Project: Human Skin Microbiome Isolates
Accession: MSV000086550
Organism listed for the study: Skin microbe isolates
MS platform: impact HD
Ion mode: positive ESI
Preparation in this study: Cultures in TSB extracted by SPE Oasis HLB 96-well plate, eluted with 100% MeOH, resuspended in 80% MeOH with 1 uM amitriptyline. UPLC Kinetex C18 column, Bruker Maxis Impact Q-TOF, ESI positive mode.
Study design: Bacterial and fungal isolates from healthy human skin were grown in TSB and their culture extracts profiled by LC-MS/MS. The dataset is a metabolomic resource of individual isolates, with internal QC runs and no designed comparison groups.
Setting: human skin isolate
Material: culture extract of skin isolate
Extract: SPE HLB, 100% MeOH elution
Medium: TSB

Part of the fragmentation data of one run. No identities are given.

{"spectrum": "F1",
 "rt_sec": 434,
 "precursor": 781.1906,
 "masses": [781.190, 357.057, 355.060, 299.051, 356.062, 223.045, 284.998, 431.082, 371.096, 429.085, 373.091, 360.025, 301.054, 300.059, 224.048, 286.994, 372.089, 225.023, 359.018, 361.020, 446.115, 91.027, 358.057, 281.040, 285.999, 779.515, 523.469, 167.035, 430.090],
 "heights": [100, 11, 9, 7, 7, 5, 4, 3, 3, 3, 3, 3, 3, 2, 2, 2, 2, 2, 2, 2, 1, 1, 1, 1, 1, 1, 1, 1, 1]}

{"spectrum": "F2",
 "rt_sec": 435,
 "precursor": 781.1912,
 "masses": [781.190, 355.061, 357.059, 356.061, 301.047, 299.049, 359.019, 361.018, 223.047, 373.091, 371.096, 300.049, 225.043, 225.025, 360.019, 284.998, 297.069, 283.038, 358.061, 281.038, 374.076, 429.080, 224.048, 285.999, 167.036, 372.092, 343.007, 147.042, 239.076, 431.088, 302.049, 779.511, 432.081, 430.086, 447.114, 266.982],
 "heights": [100, 14, 12, 9, 7, 7, 7, 7, 5, 4, 4, 4, 4, 3, 3, 3, 3, 2, 2, 2, 2, 2, 2, 2, 2, 2, 2, 2, 2, 1, 1, 1, 1, 1, 1, 1]}

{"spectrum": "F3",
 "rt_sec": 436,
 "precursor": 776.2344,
 "masses": [355.061, 299.050, 359.020, 223.046, 356.063, 371.093, 357.059, 284.998, 429.083, 300.051, 341.010, 225.027, 167.032, 360.021, 149.022, 361.017, 297.073, 430.081, 281.038, 224.047, 301.050, 415.032, 373.071, 431.084, 372.094, 285.996, 342.011, 286.994, 73.013, 358.058, 445.116],
 "heights": [100, 56, 48, 35, 33, 30, 28, 28, 21, 19, 12, 12, 11, 11, 10, 10, 9, 9, 8, 8, 8, 8, 7, 7, 6, 6, 6, 6, 5, 5, 5]}

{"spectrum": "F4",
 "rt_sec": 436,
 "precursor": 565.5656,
 "masses": [310.300, 282.267, 311.302, 327.325, 283.268, 299.293, 309.317, 281.281, 300.297, 565.568, 284.280, 328.323, 312.309, 267.100, 190.884],
 "heights": [100, 88, 35, 30, 28, 20, 20, 14, 9, 8, 7, 5, 5, 5, 4]}

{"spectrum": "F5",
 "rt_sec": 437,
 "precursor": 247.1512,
 "masses": [124.060, 148.063, 165.091, 107.031, 125.065, 120.054, 83.027],
 "heights": [100, 22, 11, 8, 6, 6, 4]}

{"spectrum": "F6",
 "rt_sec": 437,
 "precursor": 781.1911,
 "masses": [781.190, 355.061, 357.059, 356.060, 299.049, 223.048, 300.050, 359.019, 361.022, 360.021, 371.094, 284.998, 286.995, 301.051, 285.997, 431.081, 225.041, 343.007, 283.040, 362.021, 447.113, 282.038, 73.013, 374.092, 417.027, 372.093, 373.087, 281.038, 194.981, 341.007, 358.058, 266.986, 430.095, 184.870, 374.069, 149.019],
 "heights": [100, 12, 10, 10, 6, 6, 4, 4, 4, 4, 4, 3, 3, 3, 3, 2, 2, 2, 2, 2, 2, 1, 1, 1, 1, 1, 1, 1, 1, 1, 1, 1, 1, 1, 1, 1]}

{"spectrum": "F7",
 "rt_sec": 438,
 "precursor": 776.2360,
 "masses": [355.061, 299.049, 359.020, 223.046, 356.062, 429.084, 284.997, 371.093, 357.060, 300.051, 372.091, 225.026, 281.039, 297.074, 360.017, 430.087, 73.013, 167.036, 149.020, 341.006, 373.080, 301.052, 224.050, 361.019, 446.116, 283.038, 286.993, 342.004, 266.985],
 "heights": [100, 52, 38, 35, 30, 28, 26, 26, 20, 15, 13, 13, 11, 11, 10, 10, 9, 9, 8, 7, 7, 6, 6, 5, 5, 5, 5, 4, 4]}

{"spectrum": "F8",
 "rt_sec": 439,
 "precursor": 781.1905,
 "masses": [781.188, 355.064, 356.062, 357.062, 299.048, 286.002, 223.045, 360.020, 301.048, 359.022, 225.041, 286.991, 224.049, 373.094, 361.022, 371.087, 372.093, 285.000, 300.053, 431.085, 284.808, 281.037, 80.915, 358.071, 344.004, 268.982, 194.987, 374.088, 429.084],
 "heights": [100, 14, 10, 9, 8, 7, 6, 6, 6, 5, 5, 5, 5, 4, 4, 4, 4, 4, 4, 4, 3, 3, 3, 3, 2, 2, 2, 2, 2]}

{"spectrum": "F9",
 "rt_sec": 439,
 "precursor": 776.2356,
 "masses": [355.061, 299.049, 356.064, 223.045, 357.057, 284.997, 359.021, 371.095, 429.081, 300.051, 281.037, 194.982, 266.987, 167.035, 430.084, 190.880, 341.007, 297.073, 303.010, 372.097, 360.025, 373.070, 225.028, 342.996, 301.052, 437.194, 149.019, 603.537, 239.075, 361.014, 80.915, 284.804, 445.113, 123.020, 415.034],
 "heights": [100, 48, 39, 37, 36, 28, 27, 26, 22, 22, 19, 19, 18, 18, 15, 12, 12, 11, 11, 11, 10, 10, 10, 10, 9, 9, 9, 8, 8, 8, 8, 7, 7, 7, 6]}

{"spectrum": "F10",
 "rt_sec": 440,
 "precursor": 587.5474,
 "masses": [587.549, 558.015, 437.185, 586.043, 585.480, 585.444, 438.191, 137.032, 209.059, 584.277],
 "heights": [100, 11, 5, 4, 4, 3, 3, 3, 3, 2]}

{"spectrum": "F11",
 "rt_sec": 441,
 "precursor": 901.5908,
 "masses": [901.592, 370.262, 897.914],
 "heights": [100, 1, 1]}

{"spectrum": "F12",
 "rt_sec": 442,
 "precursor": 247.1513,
 "masses": [124.060, 148.063, 165.092, 107.032, 120.054, 125.062],
 "heights": [100, 28, 12, 11, 9, 6]}

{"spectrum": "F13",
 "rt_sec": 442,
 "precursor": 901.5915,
 "masses": [901.591, 194.988],
 "heights": [100, 1]}

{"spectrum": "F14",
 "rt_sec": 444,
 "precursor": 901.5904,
 "masses": [901.591, 370.256, 732.511, 897.578],
 "heights": [100, 1, 1, 1]}

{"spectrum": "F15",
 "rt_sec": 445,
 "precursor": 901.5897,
 "masses": [901.590],
 "heights": [100]}

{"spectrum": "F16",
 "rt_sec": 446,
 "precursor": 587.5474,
 "masses": [587.549, 437.188, 558.020, 80.916, 184.870, 585.282],
 "heights": [100, 10, 10, 4, 4, 3]}

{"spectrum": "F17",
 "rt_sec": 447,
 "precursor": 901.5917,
 "masses": [901.592, 369.250],
 "heights": [100, 1]}

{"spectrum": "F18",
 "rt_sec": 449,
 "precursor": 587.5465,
 "masses": [587.546, 558.016, 437.196, 190.881, 123.014],
 "heights": [100, 19, 3, 3, 2]}

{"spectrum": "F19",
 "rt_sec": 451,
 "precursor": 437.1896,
 "masses": [437.187, 326.196, 267.101, 229.136, 235.117, 123.014, 100.083],
 "heights": [100, 13, 11, 7, 6, 5, 5]}

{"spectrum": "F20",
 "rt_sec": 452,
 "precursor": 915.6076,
 "masses": [915.607],
 "heights": [100]}

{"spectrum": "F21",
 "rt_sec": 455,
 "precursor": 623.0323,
 "masses": [540.004, 623.032, 477.986, 558.015, 475.990, 393.964, 455.983, 413.972, 415.967, 331.944, 541.007, 351.952, 289.931, 457.981, 353.944, 395.957, 329.947, 373.958, 291.927, 287.932, 478.987, 290.917],
 "heights": [100, 89, 41, 38, 26, 26, 21, 17, 14, 12, 10, 10, 8, 8, 6, 5, 5, 5, 5, 4, 4, 4]}

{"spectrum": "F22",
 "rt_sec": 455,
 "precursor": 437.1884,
 "masses": [437.191, 267.100, 435.217, 435.255, 303.107, 229.135],
 "heights": [100, 9, 8, 6, 6, 6]}

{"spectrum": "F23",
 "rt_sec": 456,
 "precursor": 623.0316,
 "masses": [540.003, 623.032, 477.985, 558.013, 393.964, 475.989, 455.982, 415.966, 413.971, 331.943, 351.951, 541.004, 457.981, 289.932, 353.949, 287.936, 290.915, 269.922, 559.016, 373.957, 478.983],
 "heights": [100, 89, 42, 31, 26, 21, 21, 16, 14, 12, 11, 10, 7, 6, 6, 5, 5, 5, 5, 5, 4]}

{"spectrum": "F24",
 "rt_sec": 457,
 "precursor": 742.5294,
 "masses": [283.249, 742.526, 340.312, 194.984, 311.283, 255.220, 284.255, 368.341, 312.282, 380.308, 341.312, 256.221, 618.550, 551.500, 619.545, 437.182, 369.351, 381.305, 198.958],
 "heights": [100, 49, 31, 30, 28, 27, 22, 18, 17, 13, 12, 9, 7, 6, 6, 6, 5, 5, 4]}

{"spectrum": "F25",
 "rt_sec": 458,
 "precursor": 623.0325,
 "masses": [540.004, 623.031, 558.014, 477.985, 393.964, 475.990, 455.984, 413.971, 415.966, 331.944, 541.009, 351.953, 289.931, 457.979, 287.937, 125.965, 269.924, 290.917, 333.940, 478.986],
 "heights": [100, 91, 36, 36, 21, 21, 18, 15, 13, 13, 9, 8, 8, 6, 5, 4, 4, 4, 4, 4]}

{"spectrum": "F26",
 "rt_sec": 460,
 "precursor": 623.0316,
 "masses": [540.004, 623.032, 477.985, 558.015, 393.964, 475.990, 455.983, 415.967, 413.971, 331.944, 541.009, 351.951, 289.931, 457.977, 333.941],
 "heights": [100, 76, 36, 28, 24, 20, 19, 14, 13, 11, 8, 8, 6, 6, 4]}

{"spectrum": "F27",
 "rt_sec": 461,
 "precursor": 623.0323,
 "masses": [540.005, 623.031, 477.986, 558.016, 393.964, 475.989, 455.982, 413.972, 415.965, 331.945, 541.007, 351.951, 289.930, 457.976, 287.936, 125.965, 291.926, 333.942, 373.955, 353.948, 329.947, 269.923],
 "heights": [100, 89, 35, 32, 24, 21, 20, 16, 15, 13, 11, 9, 8, 7, 6, 6, 5, 5, 5, 5, 5, 4]}

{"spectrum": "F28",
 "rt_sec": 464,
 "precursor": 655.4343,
 "masses": [655.433, 460.290, 461.291, 445.263, 462.296, 160.021, 446.271, 344.214, 283.252, 312.244, 255.121, 311.290, 297.269, 312.289, 443.290, 478.306],
 "heights": [100, 72, 24, 21, 9, 9, 8, 7, 6, 6, 5, 4, 4, 3, 3, 3]}

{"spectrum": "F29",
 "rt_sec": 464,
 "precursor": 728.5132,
 "masses": [648.554, 649.558, 725.524, 685.440, 370.325, 283.252, 650.566, 194.983, 726.524, 371.324, 483.286, 686.435, 651.557, 537.490],
 "heights": [100, 54, 19, 18, 17, 12, 12, 11, 8, 7, 6, 6, 4, 4]}

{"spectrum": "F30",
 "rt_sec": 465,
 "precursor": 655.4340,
 "masses": [655.433, 460.291, 461.294, 445.266, 312.245, 160.021, 446.265, 462.294, 283.250, 344.214],
 "heights": [100, 95, 31, 22, 6, 6, 5, 5, 4, 4]}
